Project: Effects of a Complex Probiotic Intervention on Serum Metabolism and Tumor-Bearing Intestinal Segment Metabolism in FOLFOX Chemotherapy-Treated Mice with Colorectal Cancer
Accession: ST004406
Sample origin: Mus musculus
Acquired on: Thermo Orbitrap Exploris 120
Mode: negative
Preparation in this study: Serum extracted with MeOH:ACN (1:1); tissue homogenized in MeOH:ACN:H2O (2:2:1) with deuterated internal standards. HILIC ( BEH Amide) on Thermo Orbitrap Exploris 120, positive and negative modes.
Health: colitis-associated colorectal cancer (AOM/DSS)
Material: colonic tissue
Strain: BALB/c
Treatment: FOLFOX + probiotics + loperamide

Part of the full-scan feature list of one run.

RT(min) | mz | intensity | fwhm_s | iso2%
3.85 | 483.077 | 1.3e5 | 6 | -
3.86 | 328.057 | 6.7e5 | 10 | -
3.86 | 300.084 | 3.2e5 | 3 | -
3.86 | 226.048 | 2.7e5 | 3 | -
3.86 | 203.022 | 1.6e5 | 15 | -
3.86 | 387.025 | 1.6e5 | 12 | -
3.86 | 160.061 | 1.5e5 | 4 | -
3.86 | 230.039 | 1.2e5 | 11 | -
3.86 | 345.014 | 1.1e5 | 11 | -
3.87 | 217.082 | 5.8e5 | 3 | -
3.87 | 305.022 | 2.5e5 | 13 | -
3.87 | 262.954 | 2.1e5 | 13 | -
3.87 | 344.031 | 1.5e5 | 10 | -
3.87 | 216.023 | 1.2e5 | 11 | -
3.89 | 346.054 | 5.0e5 | 6 | -
3.89 | 299.005 | 2.0e5 | 13 | -
3.89 | 386.031 | 1.8e5 | 4 | -
3.89 | 246.980 | 1.7e5 | 12 | -
3.89 | 350.039 | 1.1e5 | 9 | -
3.89 | 244.006 | 1.1e5 | 8 | -
3.89 | 258.046 | 1.1e5 | 10 | -
3.90 | 201.025 | 1.1e6 | 15 | -
3.90 | 198.017 | 6.7e5 | 3 | -
3.90 | 219.999 | 2.5e5 | 3 | -
3.90 | 302.001 | 1.4e5 | 2 | -
3.90 | 344.957 | 1.2e5 | 10 | -
3.91 | 308.055 | 1.2e6 | 3 | -
3.91 | 233.077 | 6.9e5 | 4 | -
3.91 | 534.095 | 5.4e5 | 3 | -
3.91 | 143.991 | 4.2e5 | 11 | -
3.91 | 236.004 | 3.5e5 | 17 | -
3.91 | 240.870 | 2.0e5 | 7 | -
3.91 | 225.051 | 1.9e5 | 3 | -
3.91 | 365.030 | 1.6e5 | 11 | -
3.91 | 238.869 | 1.6e5 | 5 | -
3.91 | 234.871 | 1.3e5 | 5 | -
3.91 | 237.870 | 1.3e5 | 13 | -
3.91 | 263.011 | 1.1e5 | 12 | -
3.92 | 274.103 | 4.6e5 | 3 | -
3.92 | 272.088 | 2.6e5 | 6 | -
3.92 | 243.098 | 2.3e5 | 3 | -
3.92 | 381.007 | 1.5e5 | 12 | -
3.92 | 255.059 | 1.1e5 | 4 | -
3.93 | 226.995 | 7.3e5 | 6 | -
3.93 | 258.037 | 5.0e5 | 4 | -
3.93 | 202.035 | 2.3e5 | 3 | -
3.93 | 166.983 | 1.6e5 | 15 | -
3.93 | 280.019 | 1.3e5 | 5 | -
3.94 | 375.058 | 6.0e5 | 4 | -
3.94 | 219.061 | 4.6e5 | 3 | -
3.94 | 391.032 | 1.6e5 | 3 | -
3.94 | 202.026 | 1.4e5 | 13 | -
3.94 | 323.027 | 1.3e5 | 4 | -
3.94 | 397.039 | 1.2e5 | 3 | -
3.96 | 257.006 | 4.9e5 | 5 | -
3.96 | 320.055 | 4.1e5 | 5 | -
3.96 | 307.114 | 3.8e5 | 4 | -
3.96 | 359.042 | 3.3e5 | 4 | -
3.96 | 96.969 | 3.0e5 | 14 | -
3.96 | 425.071 | 2.8e5 | 4 | -
3.96 | 277.999 | 2.0e5 | 9 | -
3.96 | 428.044 | 1.6e5 | 3 | -
3.96 | 101.980 | 1.6e5 | 8 | -
3.96 | 441.046 | 1.6e5 | 4 | -
3.96 | 406.064 | 1.5e5 | 4 | -
3.96 | 342.036 | 1.4e5 | 3 | -
3.96 | 365.050 | 1.1e5 | 3 | -
3.97 | 313.930 | 2.9e5 | 7 | -
3.97 | 172.957 | 2.7e5 | 10 | -
3.97 | 173.965 | 2.3e5 | 7 | -
3.97 | 154.947 | 2.0e5 | 10 | -
3.97 | 236.952 | 1.4e5 | 8 | -
3.98 | 210.971 | 1.1e6 | 4 | -
3.98 | 203.067 | 7.8e5 | 3 | -
3.98 | 260.088 | 3.7e5 | 5 | -
3.98 | 171.006 | 1.4e5 | 3 | -
3.98 | 276.931 | 1.2e5 | 8 | -
3.99 | 419.053 | 1.2e6 | 3 | -
3.99 | 191.019 | 8.8e5 | 3 | -
3.99 | 312.854 | 5.3e5 | 3 | -
3.99 | 313.003 | 5.1e5 | 3 | -
3.99 | 282.974 | 4.0e5 | 3 | -
3.99 | 537.094 | 3.5e5 | 3 | -
3.99 | 441.035 | 3.1e5 | 2 | -
3.99 | 251.979 | 2.9e5 | 3 | -
3.99 | 348.915 | 2.6e5 | 3 | -
3.99 | 130.014 | 2.5e5 | 4 | -
3.99 | 451.042 | 2.2e5 | 3 | -
3.99 | 308.854 | 2.1e5 | 6 | -
3.99 | 235.008 | 1.9e5 | 5 | -
3.99 | 174.004 | 1.8e5 | 4 | -
3.99 | 426.023 | 1.5e5 | 2 | -
4.01 | 292.894 | 1.3e6 | 3 | -
4.01 | 218.904 | 9.0e5 | 3 | -
4.01 | 434.824 | 8.4e5 | 3 | -
4.01 | 450.799 | 8.4e5 | 3 | -
4.01 | 563.121 | 8.4e5 | 4 | -
4.01 | 176.916 | 7.5e5 | 3 | -
4.01 | 254.893 | 7.1e5 | 3 | -
4.01 | 236.883 | 7.1e5 | 3 | -
4.01 | 259.838 | 6.3e5 | 3 | -
4.01 | 592.729 | 6.3e5 | 3 | -
4.01 | 97.959 | 6.2e5 | 3 | -
4.01 | 330.840 | 5.5e5 | 3 | -
4.01 | 330.850 | 5.4e5 | 3 | -
4.01 | 338.852 | 4.8e5 | 3 | -
4.01 | 196.885 | 4.8e5 | 3 | -
4.01 | 661.088 | 4.6e5 | 3 | -
4.01 | 488.754 | 4.3e5 | 3 | -
4.01 | 576.755 | 4.2e5 | 3 | -
4.01 | 570.747 | 3.8e5 | 3 | -
4.01 | 474.776 | 3.7e5 | 3 | -
4.01 | 354.827 | 3.7e5 | 3 | -
4.01 | 458.801 | 2.8e5 | 3 | -
4.01 | 198.918 | 2.7e5 | 3 | -
4.01 | 368.805 | 2.5e5 | 3 | -
4.01 | 234.879 | 2.1e5 | 3 | -
4.01 | 594.725 | 2.1e5 | 3 | -
4.01 | 712.677 | 2.0e5 | 3 | -
4.01 | 198.927 | 1.9e5 | 3 | -
4.01 | 490.751 | 1.6e5 | 3 | -
4.01 | 220.938 | 1.6e5 | 4 | -
4.01 | 294.886 | 1.6e5 | 3 | -
4.01 | 218.913 | 1.5e5 | 3 | -
4.01 | 238.878 | 1.5e5 | 4 | -
4.01 | 217.908 | 1.4e5 | 3 | -
4.03 | 238.890 | 5.2e5 | 5 | -
4.03 | 178.962 | 3.9e5 | 5 | -
4.03 | 156.926 | 3.8e5 | 3 | -
4.03 | 118.941 | 3.2e5 | 5 | -
4.03 | 176.933 | 3.1e5 | 4 | -
4.03 | 608.703 | 3.0e5 | 3 | -
4.03 | 175.936 | 2.7e5 | 4 | -
4.03 | 276.917 | 1.2e5 | 3 | -
4.04 | 200.944 | 6.6e5 | 4 | -
4.04 | 404.042 | 5.6e5 | 5 | -
4.04 | 352.044 | 5.0e5 | 2 | -
4.04 | 158.993 | 4.7e5 | 13 | -
4.04 | 270.924 | 4.3e5 | 2 | -
4.04 | 330.969 | 4.0e5 | 2 | -
4.04 | 181.937 | 3.5e5 | 4 | -
4.04 | 276.846 | 3.1e5 | 5 | -
4.04 | 260.872 | 2.9e5 | 3 | -
4.04 | 288.887 | 2.9e5 | 3 | -
4.04 | 268.918 | 2.4e5 | 2 | -
4.04 | 251.958 | 2.3e5 | 4 | -
4.04 | 353.028 | 2.3e5 | 5 | -
4.04 | 328.885 | 2.1e5 | 3 | -
4.04 | 178.950 | 1.7e5 | 5 | -
4.04 | 224.980 | 1.5e5 | 4 | -
4.04 | 260.953 | 1.2e5 | 4 | -
4.05 | 314.964 | 7.1e5 | 3 | -
4.05 | 226.995 | 5.3e5 | 3 | -
4.05 | 313.003 | 4.8e5 | 30 | -
4.05 | 312.854 | 4.1e5 | 3 | -
4.05 | 310.853 | 3.6e5 | 6 | -
4.05 | 210.910 | 3.6e5 | 3 | -
4.05 | 269.942 | 3.6e5 | 33 | -
4.05 | 242.936 | 3.6e5 | 3 | -
4.05 | 196.894 | 3.5e5 | 3 | -
4.05 | 177.003 | 3.5e5 | 4 | -
4.05 | 309.855 | 3.4e5 | 6 | -
4.05 | 306.856 | 3.1e5 | 6 | -
4.05 | 282.947 | 2.7e5 | 7 | -
4.05 | 298.921 | 2.7e5 | 7 | -
4.05 | 216.918 | 2.3e5 | 7 | -
4.05 | 200.980 | 2.1e5 | 3 | -
4.05 | 429.058 | 2.1e5 | 3 | -
4.05 | 189.051 | 2.0e5 | 3 | -
4.05 | 312.985 | 2.0e5 | 31 | -
4.05 | 274.103 | 2.0e5 | 3 | -
4.05 | 350.882 | 2.0e5 | 3 | -
4.05 | 208.937 | 1.9e5 | 4 | -
4.05 | 230.934 | 1.8e5 | 3 | -
4.05 | 390.980 | 1.7e5 | 20 | -
4.05 | 313.968 | 1.6e5 | 3 | -
4.05 | 314.856 | 1.4e5 | 3 | -
4.05 | 276.930 | 1.3e5 | 25 | -
4.05 | 312.007 | 1.3e5 | 30 | -
4.05 | 240.870 | 1.2e5 | 25 | -
4.06 | 132.030 | 1.3e6 | 10 | -
4.06 | 153.990 | 4.9e5 | 4 | -
4.06 | 444.021 | 3.9e5 | 4 | -
4.06 | 272.882 | 3.4e5 | 28 | -
4.06 | 305.044 | 3.3e5 | 16 | -
4.06 | 266.939 | 2.5e5 | 4 | -
4.06 | 147.029 | 2.4e5 | 85 | -
4.06 | 235.991 | 2.2e5 | 10 | -
4.06 | 195.905 | 2.2e5 | 27 | -
4.06 | 188.962 | 2.1e5 | 6 | -
4.07 | 85.029 | 6.7e5 | 4 | -
4.07 | 111.008 | 5.9e5 | 3 | -
4.07 | 192.987 | 2.6e5 | 6 | -
4.07 | 466.003 | 2.1e5 | 4 | -
4.07 | 458.048 | 1.3e5 | 4 | -
4.07 | 312.946 | 1.2e5 | 6 | -
4.08 | 428.058 | 6.5e5 | 6 | -
4.08 | 274.056 | 4.4e5 | 3 | -
4.08 | 290.098 | 3.8e5 | 3 | -
4.08 | 266.052 | 3.1e5 | 3 | -
